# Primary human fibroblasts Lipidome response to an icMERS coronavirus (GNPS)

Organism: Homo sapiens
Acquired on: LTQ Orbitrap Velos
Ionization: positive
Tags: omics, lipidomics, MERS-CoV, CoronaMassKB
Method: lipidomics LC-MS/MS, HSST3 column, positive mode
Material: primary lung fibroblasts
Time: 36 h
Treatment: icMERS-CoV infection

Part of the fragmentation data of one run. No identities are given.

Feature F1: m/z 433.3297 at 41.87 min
strong (>30%): 307.2534 293.2064 289.0990 275.0679 141.0563 127.0360
medium (5-30%): 416.3293 415.4494 322.9450 320.8964 149.0174 99.1207 85.0782

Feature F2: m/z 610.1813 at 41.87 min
strong (>30%): 355.0689
medium (5-30%): 418.9944 415.0353 400.9836 299.0609 285.0089 281.0504 239.0942 221.0836 167.0550 149.0445
weak (<5%): 344.9753

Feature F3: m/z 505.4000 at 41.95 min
strong (>30%): 497.1569 488.3538 487.5033
medium (5-30%): 489.2160 486.7927 463.6636 461.3358 447.5198 445.2761 443.3705 431.3138 420.2148 417.2892 412.3695 373.2792 357.3157 341.0609 283.0358 282.1666 281.2153

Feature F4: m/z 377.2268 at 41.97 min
strong (>30%): 361.2969 360.3400 318.3188
medium (5-30%): 362.1013 350.3766 346.3665 343.2794 342.1764 337.2636 336.3223 330.1899 320.1758 319.3300 316.3638 304.1979 301.2657 293.2112 284.9329 251.1097 237.2654 220.1989 167.1946 157.1540 142.1403 123.1087 115.0632 98.0706 85.0664

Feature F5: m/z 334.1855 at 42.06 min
strong (>30%): 317.2542 316.3948 274.2280 97.0170
medium (5-30%): 326.3359 324.8475 306.3564 299.2290 292.3127 271.1704 262.2040 257.1764 249.1480 205.1760 204.2115 187.1180 181.1557 171.1321 169.1656 167.0981 157.1915 149.1192 124.9634 115.1393 113.0545 109.1251 101.0288 99.1287

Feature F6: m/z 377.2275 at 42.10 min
strong (>30%): 377.2234 359.2608
medium (5-30%): 360.2365 341.0831 335.1241 333.1827 319.3294 317.2071 247.1924 195.2490 123.1359
weak (<5%): 368.0412 354.8883 292.1010 183.0989

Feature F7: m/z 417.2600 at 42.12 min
strong (>30%): 400.3550 399.3192
medium (5-30%): 408.2261 381.4303 375.3371 373.3195 359.2302 357.0042 354.6704 353.2522 341.1364 332.9758 332.0711 329.2057 313.2570 297.1502 285.0440 269.1139 266.7794 211.1198
weak (<5%): 387.3674 361.0802 358.0295 314.2207 312.0836 256.1943 217.2147 197.1618

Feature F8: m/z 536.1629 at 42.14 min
strong (>30%): 415.0353 299.0609 281.0504 149.0444
medium (5-30%): 359.0276 344.9752 341.0168 239.0940 223.0628 221.0836 167.0549
weak (<5%): 326.9646

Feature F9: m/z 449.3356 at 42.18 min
strong (>30%): 431.5215
medium (5-30%): 433.3232 432.4433 413.4949 405.1496 390.7443 389.3355 365.2750 309.3558 290.3524 235.0539
weak (<5%): 393.4088 387.1106 291.2740 141.1519

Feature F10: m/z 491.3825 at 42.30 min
strong (>30%): 473.4205
medium (5-30%): 483.5153 482.7989 474.3424 455.4321 449.4285 447.4365 445.3706 433.3347 431.3853 417.2500 415.2368 403.1521 361.2146 349.4066 341.1450 333.1731 329.2534 311.3508 303.2389 295.3594 151.1359
weak (<5%): 435.3055 373.3426 371.9724 347.2458 306.1945 247.0998

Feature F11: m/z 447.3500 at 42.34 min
strong (>30%): 431.1388 429.3766 307.3090 289.0985 141.0514
medium (5-30%): 430.4299 411.4078 403.3853 99.0955
weak (<5%): 389.4483 387.3047 342.2752 149.0393

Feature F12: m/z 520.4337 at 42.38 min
strong (>30%): 503.4130 502.5733
medium (5-30%): 504.3156 501.4512 485.3394 462.5446 461.1862 460.3061 443.0817 434.9492 371.3932 370.2113
weak (<5%): 515.5679 464.2051 433.1995 418.4882 351.3314 279.1497

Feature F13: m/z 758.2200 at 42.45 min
strong (>30%): 359.0274 299.0606 184.0726
medium (5-30%): 503.1052 429.0874 415.0352 355.0686 341.0164 281.0501 239.0939 225.0422 221.0833 167.0547 149.0443
weak (<5%): 344.9752

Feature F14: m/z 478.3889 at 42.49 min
strong (>30%): 461.3358 460.3742 433.2901
medium (5-30%): 443.3420 420.3442 419.3599 418.4805 416.2556 392.9910
weak (<5%): 469.9560 459.5055 449.3838 434.3195 380.3343

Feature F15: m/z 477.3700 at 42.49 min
strong (>30%): 415.7402 393.8684 357.1459 255.1189 251.0963 197.0778 196.1231 195.0941 167.0493 164.9192 135.0250 133.0865 123.0411 109.1008

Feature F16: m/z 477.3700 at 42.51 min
strong (>30%): 460.2823 459.3847
medium (5-30%): 468.9899 458.4666 442.3190 441.4207 435.3995 433.3214 421.4662 419.3810 417.2571 403.2783 392.9566 392.1343 375.6729 369.1874 357.1927 331.3100 327.1626 285.1604 195.1065
weak (<5%): 470.0538 405.1647 384.9601 361.3548 345.3218 255.1964 251.1608

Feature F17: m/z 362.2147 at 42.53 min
strong (>30%): 345.2888 265.1677 247.2485 149.0403 99.0896
medium (5-30%): 346.3228 333.1043 327.3331 319.1571 317.2861 310.1957 303.1844 285.3081 279.1205 195.1686
weak (<5%): 354.7784 321.2823 303.9862 275.2746 123.0582

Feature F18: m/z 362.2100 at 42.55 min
strong (>30%): 345.3351 344.3311
medium (5-30%): 345.9367 327.2989 326.3539 318.3346 317.3717 302.1238 299.1472 277.2142 260.2900 169.1765 157.0925 152.1999 141.1848 123.0945 99.0746
weak (<5%): 306.3164 294.3406 288.3585 269.1403 219.0091 181.0687 163.0928

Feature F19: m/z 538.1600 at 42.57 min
strong (>30%): 417.0335 301.0580 300.0615 299.0607 283.0475 281.0502 149.0444
medium (5-30%): 505.1040 416.0353 415.0348 361.0248 359.0260 346.9726 344.9741 343.0139 282.0505 239.0938 225.0578 223.0649 221.0838 167.0549 151.0411 150.0434
weak (<5%): 360.0294 341.0158 169.0513

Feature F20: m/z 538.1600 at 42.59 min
strong (>30%): 521.2433 505.1378
medium (5-30%): 520.5805 283.0830 281.0523
weak (<5%): 282.1373

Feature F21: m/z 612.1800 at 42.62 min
strong (>30%): 357.0665 356.0694 355.0687
medium (5-30%): 491.0533 420.9918 417.0338 402.9821 301.0580 300.0602 299.0606 287.0058 285.0088 283.0474 281.0505 241.0907 239.0940 223.0798 222.0842 221.0833 149.0444
weak (<5%): 286.0089

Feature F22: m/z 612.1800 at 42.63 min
strong (>30%): 357.0924 356.1099 355.0847
medium (5-30%): 595.4131 594.5229 579.2555
weak (<5%): 373.0783 283.0255

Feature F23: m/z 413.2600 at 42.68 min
strong (>30%): 395.3144 353.4352 301.2202 269.2322 255.2100
medium (5-30%): 396.3734 377.3918 369.2518 367.4178 355.3158 354.3362 352.6810 350.0949 325.2600 313.2729 295.2096 287.2698 283.3141 281.2684 273.3086 251.1453 225.2790 211.2301 209.1521 189.1564 129.1301 111.0155
weak (<5%): 171.0746

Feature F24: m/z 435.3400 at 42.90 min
strong (>30%): 210.9491 98.9839
medium (5-30%): 322.9166 212.9455 208.9523

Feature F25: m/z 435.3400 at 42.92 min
strong (>30%): 417.4082 324.9818 323.0027 321.0185 277.2755
medium (5-30%): 418.4791 399.4759 391.1878 389.3667 377.3366 375.4053 373.4491 347.3267 333.2251 324.0087 322.0732 295.2512 291.2746 290.2620 276.2431 275.2311 211.1255 128.1504 127.1503
weak (<5%): 393.4688 361.2451 308.3424 307.2727

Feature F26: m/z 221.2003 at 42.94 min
strong (>30%): 203.1243
medium (5-30%): 203.8604 193.1616 179.2170 175.1961 165.8462 165.1003 164.0837 163.1628 161.1829 149.1609 139.0265 125.1393 119.1451

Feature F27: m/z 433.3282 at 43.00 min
strong (>30%): 149.0228 98.9839
medium (5-30%): 281.8216 210.9485 208.9526
weak (<5%): 157.1555 142.1778

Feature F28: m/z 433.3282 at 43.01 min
strong (>30%): 289.1140 275.1016 141.0529 127.1139
medium (5-30%): 415.3836 322.9240 321.0822 307.2178 293.1985 149.0220 99.1206 85.0871

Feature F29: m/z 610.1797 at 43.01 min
strong (>30%): 355.0687
medium (5-30%): 418.9942 415.0353 400.9834 344.9754 299.0609 285.0088 281.0502 239.0940 221.0835 167.0549 149.0443

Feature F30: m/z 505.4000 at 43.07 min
strong (>30%): 505.3972 496.9492 488.3461 487.3890
medium (5-30%): 471.2744 470.1250 469.4612 461.3335 447.3260 445.3240 420.0704 417.1044 405.3802 385.2571 357.2719 349.1651 299.1083 283.0158 281.1078 251.2653 231.0636 203.1316
weak (<5%): 444.2343 421.0953 416.3475 340.6617 181.2092 172.9109

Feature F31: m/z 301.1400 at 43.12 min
strong (>30%): 284.2647 283.2582
medium (5-30%): 257.2706 253.2031 246.2700 245.3039 241.2279 227.1992 213.2414 205.2499 191.1702 189.1185 187.1857 185.1914 151.9860 137.1812 129.1411 103.0354
weak (<5%): 170.9449

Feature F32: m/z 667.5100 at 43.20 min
strong (>30%): 650.6816 649.7322 607.8033 593.4978 582.5350
medium (5-30%): 659.1902 632.7088 631.9860 624.1158 621.7610 615.0604 611.4237 609.4861 605.2893 583.4561 581.4813 569.5942 567.3636 551.3334 519.4397 517.2328 493.7051 478.3569 467.4883 461.4784 441.3420 255.2578 194.1434

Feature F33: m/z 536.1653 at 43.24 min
strong (>30%): 415.0354 299.0610 281.0504 149.0444
medium (5-30%): 359.0276 344.9752 341.0170 239.0940 223.0628 221.0835 167.0550
weak (<5%): 326.9646

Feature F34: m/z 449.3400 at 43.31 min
strong (>30%): 433.2028 431.3987
medium (5-30%): 440.5292 432.2547 419.4548 413.4556 408.0682 405.3481 403.4926 393.1400 391.4149 389.2148 387.4745 375.3791 361.3062 357.3859 345.1769 319.3148 309.2454 308.2987 307.3256 291.2379 290.3050 141.1509
weak (<5%): 392.2853 389.9914 123.1292 109.0353

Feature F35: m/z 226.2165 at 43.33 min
strong (>30%): 167.1754 166.1654 150.0877
medium (5-30%): 209.2159 184.2315 168.1721 155.1886 100.1363 86.0984

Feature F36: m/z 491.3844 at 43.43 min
strong (>30%): 474.3245 473.3533 431.3025
medium (5-30%): 483.0734 456.3387 455.5295 449.8959 447.5008 445.3434 433.2946 432.0899 429.4494 428.2608 417.3216 415.3348 409.2086 406.0262 404.6672 403.2691 391.2693 373.1589 371.3365 347.2825 345.2731 341.1692 335.2123 281.1771 189.0742

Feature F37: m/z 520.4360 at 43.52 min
strong (>30%): 503.3905 502.4188
medium (5-30%): 504.3210 485.3734 462.3020 459.9052 371.1969
weak (<5%): 457.8184 435.2401

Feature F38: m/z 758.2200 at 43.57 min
strong (>30%): 299.0610 184.0728
medium (5-30%): 503.1057 429.0874 415.0353 359.0275 355.0686 344.9761 341.0170 281.0504 239.0936 225.0422 221.0835 167.0550 149.0444

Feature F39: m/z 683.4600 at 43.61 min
strong (>30%): 429.1897
medium (5-30%): 665.6165 552.7635 355.1136 341.0604

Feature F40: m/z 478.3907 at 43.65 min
strong (>30%): 461.3365 460.3879 433.3917
medium (5-30%): 459.5331 443.3064 442.3257 434.3277 432.3718 419.2249 418.3168 404.4051 394.1259
weak (<5%): 405.2541 393.1538

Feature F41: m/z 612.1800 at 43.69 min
strong (>30%): 357.0664 356.0691 355.0686
medium (5-30%): 420.9904 417.0327 402.9810 301.0579 300.0623 299.0607 287.0056 286.0096 285.0086 283.0477 282.0508 281.0502 241.0903 240.0944 239.0938 223.0795 222.0842 221.0833 167.0550 151.0414 149.0444
weak (<5%): 415.0352 400.9842 346.9735

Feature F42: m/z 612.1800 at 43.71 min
strong (>30%): 357.1059 356.1046 355.0950
medium (5-30%): 595.3793 594.4481 579.2010 373.2190 221.0750
weak (<5%): 593.4322 357.9230 283.1266 281.1422

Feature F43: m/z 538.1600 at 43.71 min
strong (>30%): 417.0331 301.0579 300.0612 299.0607 283.0473 281.0502 149.0444
medium (5-30%): 505.1052 416.0357 415.0338 361.0251 359.0276 346.9728 345.9753 344.9753 343.0147 328.9619 282.0504 239.0944 225.0529 223.0638 221.0831 169.0515 167.0549 151.0409 150.0432
weak (<5%): 360.0273

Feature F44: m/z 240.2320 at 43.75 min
strong (>30%): 223.1611 181.1675
medium (5-30%): 222.1581 180.1315 164.1428 141.1716 100.0905
weak (<5%): 155.1548 154.1753

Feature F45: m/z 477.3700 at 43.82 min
strong (>30%): 460.3698 459.3704
medium (5-30%): 461.7236 442.3302 440.9361 433.3013 418.3860 417.3805 415.4087 403.3854 393.1694 392.0750 385.4632 357.3126 310.3461 285.3052 277.2633 269.2301 211.1372
weak (<5%): 469.0304 455.4271 443.4425 434.0287 431.4771 389.3059 347.4244 249.2655 181.0854

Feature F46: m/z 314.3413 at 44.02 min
strong (>30%): 297.2953 296.3421
medium (5-30%): 254.2840 240.2146
weak (<5%): 279.3463

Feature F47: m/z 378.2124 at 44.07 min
strong (>30%): 361.2762 360.3144 318.2812
medium (5-30%): 350.2929 342.3345 332.3788 324.2874 318.9238 308.3020 305.1944 301.2852 293.2763 272.1902 248.2083 241.2259 163.2001 157.1138 147.1469 142.0716 141.0792 137.0211 123.1311 117.0416 113.0779 111.0840
weak (<5%): 362.0236 284.9720 276.2486

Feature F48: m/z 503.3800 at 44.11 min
strong (>30%): 486.3662 485.3763 415.1579 281.0052
medium (5-30%): 494.3411 473.3894 467.3804 459.5024 447.3833 445.3164 443.3189 441.3388 429.2072 419.0193 405.4727 383.2822 377.3459 359.4428 357.2153 341.0939 311.2415 307.0843 299.0470 282.0686 267.0734 257.0865 244.1643 221.1462

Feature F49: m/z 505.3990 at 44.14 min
strong (>30%): 487.4146
medium (5-30%): 497.0011 488.4793 469.4752 461.2423 459.4809 447.3950 445.3982 443.1751 421.1685 417.1198 391.3120 375.2468 357.2449 337.2002 283.0775 282.0669 281.1788
weak (<5%): 473.3885 470.3049 415.9146

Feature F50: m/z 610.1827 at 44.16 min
strong (>30%): 355.0688
medium (5-30%): 418.9942 415.0353 400.9837 299.0609 285.0089 281.0504 239.0941 221.0836 167.0551 149.0444
weak (<5%): 344.9754

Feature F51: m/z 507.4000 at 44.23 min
strong (>30%): 489.4681 488.9464 357.1466 173.9494
medium (5-30%): 489.9501 475.2374 460.9434 456.6655 453.4555 427.0021 424.9847 397.7744 345.8231 343.0157 294.1090 271.0469 261.1097 250.8757 243.0170 240.9352 227.7417 212.1239 197.0562 123.1160 109.1007 100.9024
